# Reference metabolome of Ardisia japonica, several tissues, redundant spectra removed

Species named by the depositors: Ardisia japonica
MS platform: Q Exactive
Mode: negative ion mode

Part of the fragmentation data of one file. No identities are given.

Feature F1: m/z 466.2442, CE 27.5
mz,int
61.988,92
70.965,100
223.132,64
251.127,99
372.863,59

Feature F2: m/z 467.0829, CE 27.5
mz,int
61.988,4
71.014,4
109.029,16
123.009,8
124.017,23
125.024,47
149.996,29
153.019,25
168.006,59
169.014,8
183.030,6
193.014,4
195.030,4
297.061,7
313.057,4
331.067,31
423.092,5
467.080,100

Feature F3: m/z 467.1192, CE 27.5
mz,int
59.014,4
71.014,3
96.960,5
108.022,2
109.030,28
125.025,6
138.032,2
139.040,71
153.019,44
169.014,8
169.051,100
195.030,5
245.079,11
255.051,5
297.062,21
331.103,25
423.092,2
467.123,62

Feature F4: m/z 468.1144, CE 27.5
mz,int
59.014,1
61.988,100

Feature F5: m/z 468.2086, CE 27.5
mz,int
59.014,2
61.988,100
80.917,1
125.025,2
139.040,1
247.059,2
409.110,1

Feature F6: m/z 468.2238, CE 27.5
mz,int
50.898,1
61.988,100
78.959,15
96.970,2
152.996,24
153.999,4
164.836,4
229.867,1
275.932,1
294.180,1
306.178,2
320.200,3
334.175,1
382.357,1
409.233,2
410.238,5

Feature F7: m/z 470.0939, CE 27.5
mz,int
59.014,8
61.988,100
71.014,1
93.035,1
101.024,1
123.009,1
124.017,2
125.025,4
137.024,4
139.040,2
161.025,2
223.135,1

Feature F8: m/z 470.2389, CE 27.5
mz,int
61.988,100
456.251,1

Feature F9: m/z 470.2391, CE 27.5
mz,int
61.988,100

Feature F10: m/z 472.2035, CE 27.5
mz,int
59.014,5
61.988,100
71.014,1
266.119,1
412.217,1

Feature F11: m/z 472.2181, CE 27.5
mz,int
61.988,100
78.959,7
96.970,1
123.009,1
152.996,13
160.842,18
409.236,5
455.354,2

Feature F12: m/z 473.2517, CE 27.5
mz,int
78.919,1
80.917,26
99.926,1
116.929,22
123.009,5
127.931,1
139.040,1
165.019,1
167.035,9
237.113,1
262.940,2
333.207,25
334.215,100
335.217,6
376.225,12
391.167,2
391.249,42
392.252,3

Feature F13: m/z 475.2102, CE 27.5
mz,int
59.014,100
61.988,5
71.014,4
73.030,1
83.014,1
85.029,2
89.025,3
101.024,3
116.929,1
125.025,1
161.046,1
253.181,2
415.234,8

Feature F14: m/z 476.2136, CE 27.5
mz,int
59.014,4
61.988,100
69.147,2

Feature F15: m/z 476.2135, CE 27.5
mz,int
59.014,4
61.988,100

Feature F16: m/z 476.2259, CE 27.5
mz,int
61.988,1
89.935,1
149.024,4
163.039,3
178.063,2
206.058,1
257.227,4
293.176,6
319.191,3
319.227,5
321.266,1
347.222,66
348.224,4
391.249,100
392.252,6
394.256,2
448.526,1
476.229,3

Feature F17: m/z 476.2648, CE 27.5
mz,int
61.988,100

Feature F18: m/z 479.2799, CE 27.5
mz,int
108.022,13
109.030,7
134.037,7
136.053,6
137.061,5
149.061,13
160.017,5
160.052,6
175.040,7
227.071,12
254.058,19
255.066,26
269.082,4
313.217,34
421.239,42
422.246,13
437.269,100
438.273,5

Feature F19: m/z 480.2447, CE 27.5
mz,int
59.014,2
61.988,100
125.025,1
127.077,2
171.067,1
192.007,3
193.013,4
194.018,2

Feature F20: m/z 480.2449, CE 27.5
mz,int
59.014,7
61.988,100
71.014,1
101.024,1
113.025,1
125.025,2
192.006,4
193.013,6
194.018,3
420.261,1

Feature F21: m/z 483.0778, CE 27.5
mz,int
61.988,38
94.981,7
123.009,8
124.017,22
125.024,83
149.996,30
151.004,6
168.006,60
169.014,27
192.007,24
193.014,6
207.030,15
234.017,6
313.057,11
327.071,10
331.067,57
439.087,10
483.075,100

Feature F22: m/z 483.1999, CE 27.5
mz,int
70.010,10
235.887,3
441.027,3
483.200,100

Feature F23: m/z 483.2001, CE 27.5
mz,int
59.014,67
61.988,17
78.959,11
82.954,22
84.951,14
152.995,10
381.252,10
417.800,10
447.221,29
483.201,100

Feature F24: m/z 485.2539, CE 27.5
mz,int
63.962,7
96.960,2
122.038,5
137.061,3
147.049,9
151.040,2
187.040,4
201.018,3
214.027,5
215.035,17
216.041,2
229.051,3
299.128,3
412.262,5
413.270,100
414.274,4
441.264,3
485.251,53

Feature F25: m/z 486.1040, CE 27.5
mz,int
71.014,1
96.960,12
98.964,1
116.928,4
144.045,100
188.035,48
289.973,2
290.977,2
297.006,2
382.050,2
426.044,5

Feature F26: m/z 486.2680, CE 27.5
mz,int
88.040,55
123.045,2
137.024,1
147.081,2
149.097,2
151.041,2
161.097,1
163.112,2
165.056,1
187.112,3
280.147,1
309.222,2
337.217,100
338.220,5
471.307,6
486.269,16

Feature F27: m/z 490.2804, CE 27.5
mz,int
61.988,100

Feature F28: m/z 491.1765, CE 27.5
mz,int
57.034,11
59.014,52
71.014,21
85.030,10
89.024,12
101.025,6
109.029,8
113.024,12
125.024,58
161.024,23
249.062,7
267.072,6
287.056,11
341.139,6
344.126,17
359.150,51
415.197,8
491.183,100

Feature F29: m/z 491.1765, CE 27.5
mz,int
57.034,11
59.014,52
71.014,21
85.030,10
89.024,12
101.025,6
109.029,8
113.024,12
125.024,58
161.024,23
249.062,7
267.072,6
287.056,11
341.139,6
344.126,17
359.150,51
415.197,8
491.183,100

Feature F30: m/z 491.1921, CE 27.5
mz,int
59.014,41
71.014,20
85.029,8
89.024,11
109.029,8
113.025,5
125.025,9
161.025,4
173.061,5
241.050,6
295.098,5
311.092,5
313.108,7
326.117,5
341.140,10
344.126,20
359.150,66
491.188,100

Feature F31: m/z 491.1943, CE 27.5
mz,int
78.959,49
96.970,8
136.918,4
150.980,2
152.996,100
171.006,4
210.955,4
279.233,1
411.328,1
433.236,20
455.317,14
491.194,18

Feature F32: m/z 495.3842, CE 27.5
mz,int
118.098,15
336.030,14
367.299,38
383.335,15
436.520,15
451.393,27
495.384,100

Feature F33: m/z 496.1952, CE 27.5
mz,int
59.014,6
61.988,100
436.199,2

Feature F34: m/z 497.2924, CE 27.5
mz,int
150.032,5
219.138,12
229.013,23
245.009,5
247.134,44
249.149,17
257.009,35
273.150,7
301.143,9
312.167,5
333.207,8
342.144,4
370.141,22
425.305,7
453.297,7
467.284,5
469.297,28
497.291,100

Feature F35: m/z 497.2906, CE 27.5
mz,int
81.035,16
109.029,2
110.037,2
123.009,6
124.017,3
137.025,5
137.061,44
138.032,6
151.040,5
165.055,2
166.027,2
179.035,4
193.051,2
359.258,2
425.268,5
469.295,15
479.282,4
497.285,100

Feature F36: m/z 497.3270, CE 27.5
mz,int
55.019,1
78.959,1
81.034,13
95.050,1
123.009,6
136.053,29
137.025,4
137.061,71
149.061,2
151.041,2
151.076,17
165.019,4
193.087,1
301.253,2
345.242,3
359.258,4
469.295,2
497.332,100

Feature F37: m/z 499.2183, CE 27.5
mz,int
75.009,26
135.030,27
151.004,26
153.019,16
219.175,23
293.176,100
305.176,16
321.171,58
333.171,21
339.181,16
363.181,41
379.176,52
380.184,26
381.192,32
439.247,15
442.236,21
467.192,31
499.215,74

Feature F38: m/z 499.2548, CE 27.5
mz,int
59.014,100
71.014,2
73.030,1
85.030,1
89.025,1
96.960,1
101.025,2
113.025,1
379.214,1
397.225,1
439.236,1

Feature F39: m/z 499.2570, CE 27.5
mz,int
59.014,100
61.988,2
71.014,2
73.029,1
82.954,7
108.022,1
109.029,4
124.017,1
125.025,3
137.025,1
149.996,1
153.019,10
168.006,2
169.012,1
192.007,11
207.030,6
463.088,7
463.220,1

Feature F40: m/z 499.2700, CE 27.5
mz,int
78.011,7
123.009,5
124.017,7
152.011,6
191.144,33
215.034,9
235.134,7
237.149,60
263.128,12
265.144,74
314.150,4
328.168,16
371.296,7
383.294,8
399.289,6
427.284,14
443.281,7
499.267,100

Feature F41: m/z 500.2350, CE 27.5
mz,int
59.014,57
60.017,4
61.988,100
71.014,2
73.029,1
85.030,1
101.024,1
125.024,2
380.211,1
398.222,1
440.233,2
464.087,1

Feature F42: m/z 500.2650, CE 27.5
mz,int
61.988,100

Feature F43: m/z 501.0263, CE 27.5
mz,int
59.014,85
134.970,1
157.035,3
159.015,1
174.992,23
184.010,2
192.961,2
201.025,36
202.028,1
215.041,2
217.003,100
276.982,3
292.962,3
327.021,1
334.972,2
343.035,4
359.014,75
360.017,3

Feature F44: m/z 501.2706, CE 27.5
mz,int
59.014,100

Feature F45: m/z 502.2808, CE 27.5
mz,int
61.988,100

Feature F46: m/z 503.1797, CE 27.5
mz,int
59.014,1
78.959,5
79.957,2
96.960,100
96.969,13
111.009,1
136.040,1

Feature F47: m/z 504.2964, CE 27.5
mz,int
53.973,4
57.022,4
77.027,4
84.009,100
123.980,4
217.788,4
235.859,5
274.066,4
287.117,5
361.236,8
362.246,46
404.256,6
419.278,22

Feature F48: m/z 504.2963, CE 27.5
mz,int
61.988,100

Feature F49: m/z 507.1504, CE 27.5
mz,int
59.014,6
71.014,9
95.050,15
101.024,5
109.030,15
123.045,9
125.024,11
151.004,4
151.076,100
152.012,6
153.019,32
167.035,33
195.066,20
209.118,8
297.061,13
311.077,61
343.082,7
357.118,11

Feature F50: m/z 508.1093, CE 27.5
mz,int
59.014,2
61.988,100

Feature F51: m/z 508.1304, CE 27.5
mz,int
59.014,3
61.988,100
71.014,2
89.024,1
125.025,1
345.135,1
346.138,3

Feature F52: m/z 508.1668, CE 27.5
mz,int
59.014,1
61.988,100
125.024,4

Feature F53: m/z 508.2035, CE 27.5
mz,int
59.014,3
61.988,100
71.014,1
89.024,1
131.035,1
192.006,10
193.010,7
194.018,1
207.030,5
208.033,4

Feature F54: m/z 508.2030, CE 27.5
mz,int
59.014,1
61.988,100
88.988,2
119.050,1
125.024,5
134.037,15
135.045,19
137.061,1
145.030,4
149.061,8
161.024,2
162.028,1
204.066,1
287.057,1
346.176,2
358.177,8

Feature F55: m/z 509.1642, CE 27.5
mz,int
72.993,2
163.076,3
165.053,1
191.069,3
193.048,44
195.066,3
207.065,2
217.048,3
219.064,5
225.077,2
237.076,3
243.087,13
247.058,2
265.069,100
266.073,2
283.067,7
437.129,2
491.139,2

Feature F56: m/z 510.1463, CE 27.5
mz,int
61.988,100

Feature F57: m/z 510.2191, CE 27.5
mz,int
61.988,100

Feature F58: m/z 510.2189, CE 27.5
mz,int
61.988,100

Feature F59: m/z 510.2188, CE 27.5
mz,int
61.988,100

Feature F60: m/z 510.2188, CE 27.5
mz,int
59.014,1
61.988,100
